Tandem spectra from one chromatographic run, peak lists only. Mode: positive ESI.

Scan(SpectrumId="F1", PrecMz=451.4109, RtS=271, peaks=[(59.063,1389),(60.083,234),(60.090,94),(61.084,189),(102.129,276),(114.090,344),(362.354,842),(362.378,115),(451.409,10000)])

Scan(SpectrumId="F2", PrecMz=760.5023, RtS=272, peaks=[(184.074,903),(269.150,438),(325.217,1262),(375.192,434),(425.179,861),(431.263,822),(481.242,432),(487.321,1277),(537.296,556),(571.470,2974),(575.506,551),(743.472,390),(743.511,385),(760.495,10000)])

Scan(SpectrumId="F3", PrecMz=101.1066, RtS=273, peaks=[(56.056,674),(56.064,449),(59.064,3953),(60.043,465),(60.047,2441),(84.086,3853),(101.108,10000)])

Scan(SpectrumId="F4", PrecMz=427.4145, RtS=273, peaks=[(59.063,941),(88.113,1414),(111.045,1008),(164.982,1209),(179.000,923),(373.395,1516),(391.330,745),(409.320,762),(409.365,2983),(409.399,10000),(410.318,953),(410.400,826),(410.420,953),(427.416,2010)])

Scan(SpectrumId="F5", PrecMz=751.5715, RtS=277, peaks=[(59.053,208),(115.107,226),(173.152,260),(184.072,959),(231.198,197),(347.283,181),(413.263,1543),(414.257,292),(414.273,1056),(610.509,440),(653.535,414),(691.455,298),(743.043,265),(751.571,10000)])

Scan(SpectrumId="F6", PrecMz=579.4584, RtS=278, peaks=[(301.141,8745),(405.424,119),(488.319,136),(579.464,10000)])

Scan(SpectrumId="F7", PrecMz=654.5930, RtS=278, peaks=[(175.112,785),(269.154,2357),(281.154,423),(319.133,476),(325.217,10000),(337.215,1124),(375.197,1228),(431.256,2920),(487.322,6492),(525.295,256),(581.359,630),(637.306,796),(637.424,483),(654.592,9654)])

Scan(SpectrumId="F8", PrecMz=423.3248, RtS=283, peaks=[(59.061,326),(149.022,259),(219.177,825),(219.185,392),(241.113,329),(259.189,341),(277.210,265),(309.184,1093),(309.194,280),(311.201,1169),(353.244,399),(391.363,420),(405.331,480),(423.327,10000)])

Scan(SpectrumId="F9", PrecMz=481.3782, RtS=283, peaks=[(59.062,1002),(88.112,335),(89.116,81),(132.144,230),(282.054,96),(404.363,230),(446.366,60),(463.245,61),(481.384,10000)])

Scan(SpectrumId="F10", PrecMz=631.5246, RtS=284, peaks=[(59.063,863),(208.205,179),(305.306,95),(307.310,134),(308.299,143),(353.307,51),(472.456,677),(488.444,80),(490.463,1022),(613.465,302),(613.498,179),(613.591,329),(631.524,10000)])

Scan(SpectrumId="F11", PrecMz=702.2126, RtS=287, peaks=[(207.031,240),(223.063,1028),(266.999,833),(281.052,1344),(297.083,634),(315.095,248),(341.019,2048),(355.071,4741),(371.100,4736),(429.090,3201),(445.119,3271),(667.178,1088),(685.186,348),(702.213,10000)])

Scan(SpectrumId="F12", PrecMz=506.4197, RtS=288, peaks=[(88.078,345),(88.113,5698),(116.142,379),(225.234,289),(265.061,291),(281.295,785),(321.127,518),(377.187,1841),(433.246,1015),(433.272,143),(447.333,175),(465.358,416),(489.312,3779),(506.420,10000)])

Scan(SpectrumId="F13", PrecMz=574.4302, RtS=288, peaks=[(97.028,276),(115.039,666),(149.023,3894),(175.060,3140),(176.064,711),(205.086,2986),(279.159,10000),(296.184,551),(382.418,446),(427.306,7861),(455.338,3171),(556.467,1103),(557.513,281),(574.425,2637)])

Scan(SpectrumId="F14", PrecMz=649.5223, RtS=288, peaks=[(59.062,132),(184.073,1747),(206.186,159),(207.198,125),(488.467,136),(490.451,781),(508.454,266),(562.413,121),(631.461,279),(631.494,151),(631.517,206),(631.604,154),(647.467,78),(649.519,10000)])

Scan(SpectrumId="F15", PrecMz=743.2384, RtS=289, peaks=[(59.063,952),(301.133,471),(413.273,221),(413.298,199),(450.316,138),(465.363,680),(465.404,281),(465.431,5322),(571.463,156),(602.509,1387),(602.534,293),(725.518,176),(725.529,439),(743.244,10000)])

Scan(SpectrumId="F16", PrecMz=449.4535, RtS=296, peaks=[(59.062,3950),(350.345,72),(431.445,858),(447.912,65),(449.453,10000)])

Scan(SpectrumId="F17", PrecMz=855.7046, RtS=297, peaks=[(207.997,338),(413.268,366),(439.376,10000),(463.416,216),(464.421,283),(465.425,3342),(670.488,560),(768.473,171)])

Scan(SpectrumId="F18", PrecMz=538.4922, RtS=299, peaks=[(59.062,1460),(88.113,175),(135.120,324),(223.065,972),(281.045,312),(281.061,468),(282.049,624),(283.055,313),(297.085,320),(465.418,802),(480.254,1630),(521.451,637),(538.492,10000)])

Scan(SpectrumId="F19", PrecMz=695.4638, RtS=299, peaks=[(71.062,428),(146.981,255),(439.380,380),(512.443,7247),(580.536,3652),(636.436,10000),(693.293,288)])

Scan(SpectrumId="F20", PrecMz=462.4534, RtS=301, peaks=[(277.122,677),(333.175,637),(341.003,537),(391.414,1438),(393.322,461),(409.430,1647),(427.399,721),(427.432,2935),(429.077,542),(444.380,1899),(445.120,736),(445.386,1288),(445.450,1349),(462.452,10000)])

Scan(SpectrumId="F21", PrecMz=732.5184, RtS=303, peaks=[(183.135,74),(184.072,517),(339.285,83),(353.263,97),(439.373,140),(547.467,2289),(573.480,716),(591.495,2871),(671.477,63),(674.537,86),(714.510,87),(714.545,80),(730.154,81),(732.525,10000)])

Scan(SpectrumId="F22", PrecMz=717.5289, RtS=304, peaks=[(184.073,370),(195.005,100),(206.187,103),(384.245,148),(439.374,10000),(467.383,164),(468.372,226),(558.488,206),(575.514,109),(576.485,245),(576.510,463),(602.519,167),(682.534,188),(717.525,2883)])

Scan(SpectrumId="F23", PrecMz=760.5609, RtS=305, peaks=[(184.073,1829),(339.289,105),(575.501,594),(601.516,936),(619.524,127),(702.507,10000),(742.537,789),(760.568,5991)])

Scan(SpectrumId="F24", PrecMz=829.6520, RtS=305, peaks=[(184.071,121),(413.272,223),(437.989,145),(439.375,10000),(549.476,247),(549.498,311),(550.493,914),(551.487,905),(552.495,923),(811.600,197),(812.529,698),(829.644,3025)])

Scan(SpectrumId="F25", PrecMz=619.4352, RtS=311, peaks=[(137.059,1890),(217.015,723),(522.442,120),(585.373,701),(585.399,320),(602.406,10000)])

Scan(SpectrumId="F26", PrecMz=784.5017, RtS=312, peaks=[(184.071,344),(207.998,123),(313.273,154),(359.257,148),(577.510,74),(597.589,60),(599.502,5229),(643.472,1732),(726.511,70),(784.507,10000)])

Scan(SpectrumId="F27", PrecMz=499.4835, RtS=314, peaks=[(59.063,4369),(258.217,3634),(283.228,1691),(284.232,4660),(312.270,3849),(373.978,2268),(379.290,10000),(439.323,3160),(464.364,1624),(464.385,6008),(464.405,3248),(482.387,2207),(482.411,2943),(482.441,2207)])

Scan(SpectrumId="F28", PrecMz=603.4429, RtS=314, peaks=[(121.064,1065),(201.021,654),(569.385,153),(586.412,10000)])

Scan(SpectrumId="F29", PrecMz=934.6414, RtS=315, peaks=[(415.172,412),(471.236,585),(527.298,1101),(563.226,278),(581.237,643),(637.298,973),(675.353,582),(693.365,1484),(731.415,932),(749.427,2264),(787.480,266),(805.482,890),(861.550,273),(934.641,10000)])

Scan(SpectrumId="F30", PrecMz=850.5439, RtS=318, peaks=[(286.071,123),(304.074,194),(547.470,5181),(551.501,194),(573.504,121),(575.507,154),(577.514,163),(766.507,1398),(814.524,390),(832.509,119),(832.547,897),(833.578,129),(847.841,163),(850.546,10000)])

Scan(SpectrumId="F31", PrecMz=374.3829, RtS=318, peaks=[(57.036,3928),(57.072,2294),(71.087,2193),(75.045,6516),(76.053,1726),(85.103,3166),(86.105,1960),(93.056,10000),(307.254,3702),(339.231,3888),(339.277,3888),(356.367,2883),(357.273,2494),(357.296,3742)])

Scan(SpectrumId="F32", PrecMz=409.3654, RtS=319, peaks=[(57.071,198),(71.089,390),(149.023,5776),(150.026,2908),(167.034,1024),(168.034,460),(262.151,268),(279.160,520),(280.161,897),(391.323,436),(391.369,218),(392.289,5815),(392.360,328),(409.366,10000)])

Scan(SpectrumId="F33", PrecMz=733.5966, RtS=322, peaks=[(184.072,3762),(185.075,222),(391.390,154),(547.477,167),(548.473,507),(548.504,149),(576.501,582),(592.495,133),(592.515,241),(592.586,142),(657.534,208),(673.457,236),(675.542,10000),(731.252,220)])

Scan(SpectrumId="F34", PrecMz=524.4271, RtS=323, peaks=[(121.098,150),(123.119,212),(189.163,355),(207.173,267),(227.167,195),(281.209,2001),(283.226,10000),(311.260,270),(337.276,703),(464.381,235),(489.394,4053),(507.409,1197),(507.484,158),(524.431,6113)])

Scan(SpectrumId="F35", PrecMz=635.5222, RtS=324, peaks=[(208.208,463),(209.207,397),(210.213,194),(309.295,281),(310.305,218),(474.459,270),(475.470,736),(476.474,3138),(492.479,1412),(493.479,1580),(494.483,10000),(574.430,173),(574.457,226),(617.492,1748)])

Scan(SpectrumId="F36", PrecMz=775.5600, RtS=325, peaks=[(86.060,231),(184.073,923),(185.079,103),(575.503,9922),(576.508,2178),(600.514,130),(717.530,1263),(754.527,199),(754.558,107),(755.545,403),(758.534,3699),(775.557,10000)])

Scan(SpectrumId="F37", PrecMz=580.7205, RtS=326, peaks=[(59.062,463),(88.113,2785),(100.112,2321),(301.138,6675),(302.144,5582),(303.138,815),(311.255,413),(492.594,520),(527.481,1434),(545.432,4010),(562.542,3703),(563.441,1483),(563.494,1112),(580.712,10000)])

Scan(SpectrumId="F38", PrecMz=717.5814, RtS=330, peaks=[(86.098,150),(124.999,366),(184.073,10000),(516.479,288),(699.543,2929),(715.270,344)])

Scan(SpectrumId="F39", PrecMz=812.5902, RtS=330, peaks=[(184.073,1083),(339.289,137),(340.294,163),(625.519,491),(626.522,739),(627.525,3958),(754.537,10000)])

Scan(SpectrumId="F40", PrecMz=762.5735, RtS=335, peaks=[(184.073,1625),(337.271,331),(575.508,137),(576.505,199),(577.508,1103),(621.487,4939),(704.522,10000)])

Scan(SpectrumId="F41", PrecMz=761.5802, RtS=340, peaks=[(184.072,1925),(575.504,686),(576.507,7329),(602.521,311),(620.530,284),(725.555,74),(743.567,288),(761.574,10000)])

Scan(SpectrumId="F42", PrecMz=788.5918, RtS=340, peaks=[(184.074,1440),(602.522,108),(603.528,568),(647.496,141),(730.539,10000),(788.589,2113)])

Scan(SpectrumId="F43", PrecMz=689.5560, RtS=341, peaks=[(184.073,220),(237.221,268),(238.224,199),(280.262,142),(281.266,138),(311.259,142),(312.261,154),(546.732,157),(547.471,2062),(548.474,10000)])

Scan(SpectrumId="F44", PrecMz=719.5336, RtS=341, peaks=[(184.073,1604),(185.075,242),(189.160,91),(206.190,778),(264.195,329),(542.476,77),(548.475,470),(550.474,218),(560.501,4272),(578.519,930),(689.482,158),(701.519,1405),(702.501,127),(719.542,10000)])

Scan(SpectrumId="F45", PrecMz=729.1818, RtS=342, peaks=[(184.074,10000),(185.077,1874),(429.180,3201),(430.181,2538),(476.310,2450),(547.468,7488),(548.463,2099),(548.483,3976),(580.348,3687),(613.260,1895),(656.273,1549),(683.417,2401),(704.512,3792),(707.461,1628)])

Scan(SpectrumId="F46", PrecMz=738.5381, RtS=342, peaks=[(184.072,153),(597.487,10000),(730.539,1371)])

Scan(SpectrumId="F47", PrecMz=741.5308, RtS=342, peaks=[(184.072,1738),(476.310,229),(547.461,266),(551.500,626),(552.506,4404),(569.450,1047),(569.480,186),(600.496,801),(644.555,218),(693.448,1466),(724.522,326),(730.535,10000),(731.547,484),(741.531,2292)])

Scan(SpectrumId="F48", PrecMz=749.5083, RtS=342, peaks=[(184.072,474),(476.277,139),(476.312,2167),(495.283,113),(547.457,145),(547.477,194),(564.506,648),(608.545,188),(622.397,461),(662.482,131),(709.412,237),(730.561,585),(731.557,172),(749.510,10000)])

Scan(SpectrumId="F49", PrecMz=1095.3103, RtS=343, peaks=[(184.072,616),(577.516,342),(730.536,10000),(731.544,1124),(731.572,285),(732.544,193)])

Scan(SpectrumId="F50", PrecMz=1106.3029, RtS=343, peaks=[(184.076,666),(476.304,217),(547.480,581),(569.456,355),(688.511,217),(693.434,399),(693.465,160),(730.539,7900),(731.540,522),(731.582,134),(752.520,10000),(753.514,1294),(753.543,333),(1106.292,5391)])

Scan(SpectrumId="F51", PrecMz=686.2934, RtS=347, peaks=[(149.023,3657),(167.033,1455),(222.218,2214),(279.158,5044),(355.070,5327),(371.096,2676),(391.281,10000),(429.088,1439),(506.500,3020),(545.448,9121),(545.503,1567),(547.466,4597),(651.471,1223),(668.542,3098)])

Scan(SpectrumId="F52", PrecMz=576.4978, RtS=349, peaks=[(137.061,3811),(149.031,504),(207.172,760),(259.206,591),(279.191,745),(281.206,808),(281.227,539),(283.229,772),(335.259,10000),(337.274,3852),(520.397,4158),(541.428,3769),(558.495,488),(559.439,3031)])

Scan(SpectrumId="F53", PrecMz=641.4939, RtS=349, peaks=[(121.065,2428),(122.068,573),(201.022,1059),(202.023,259),(206.190,4401),(406.413,178),(500.481,10000),(544.480,926),(561.507,3487),(598.462,221),(624.440,1877)])

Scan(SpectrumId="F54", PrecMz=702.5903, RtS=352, peaks=[(86.096,102),(124.999,236),(184.073,10000),(185.077,1880),(501.485,121),(543.495,208),(547.477,197),(684.549,1695),(700.328,185)])

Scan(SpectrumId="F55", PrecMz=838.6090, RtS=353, peaks=[(184.073,1031),(653.548,665),(780.554,10000),(838.609,2299)])

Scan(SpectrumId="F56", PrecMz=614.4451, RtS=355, peaks=[(121.063,1797),(201.021,1242),(467.414,245),(549.318,89),(563.329,90),(579.386,136),(579.537,91),(597.408,162),(597.433,416),(597.462,112),(614.446,10000)])

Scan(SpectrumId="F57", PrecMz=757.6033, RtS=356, peaks=[(86.097,394),(125.000,969),(166.062,196),(184.073,10000),(184.960,286),(185.075,4408),(494.324,253),(495.327,347),(574.490,272),(755.146,1522)])

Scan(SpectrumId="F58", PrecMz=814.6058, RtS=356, peaks=[(184.073,1146),(627.536,139),(628.538,209),(629.542,1159),(756.555,10000),(814.600,2352)])

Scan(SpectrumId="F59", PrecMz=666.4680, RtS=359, peaks=[(121.064,3201),(184.070,516),(201.022,1475),(366.237,364),(551.480,625),(569.484,999),(569.515,363),(586.523,2257),(631.503,382),(649.393,630),(649.407,1373),(649.445,3877),(649.485,1212),(666.474,10000)])

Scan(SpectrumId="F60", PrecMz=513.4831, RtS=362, peaks=[(83.089,300),(95.089,253),(97.101,853),(111.115,264),(125.131,223),(417.451,1109),(435.448,327),(459.459,323),(477.470,6919),(478.471,330),(478.497,198),(495.478,10000),(496.478,202),(513.479,3518)])

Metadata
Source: Aedes albopictus
Sample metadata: method: QTOF positive mode; material: eggs; treatment: short day photoperiod (8h light:16h dark), diapause; time: 11 days post-oviposition
Title: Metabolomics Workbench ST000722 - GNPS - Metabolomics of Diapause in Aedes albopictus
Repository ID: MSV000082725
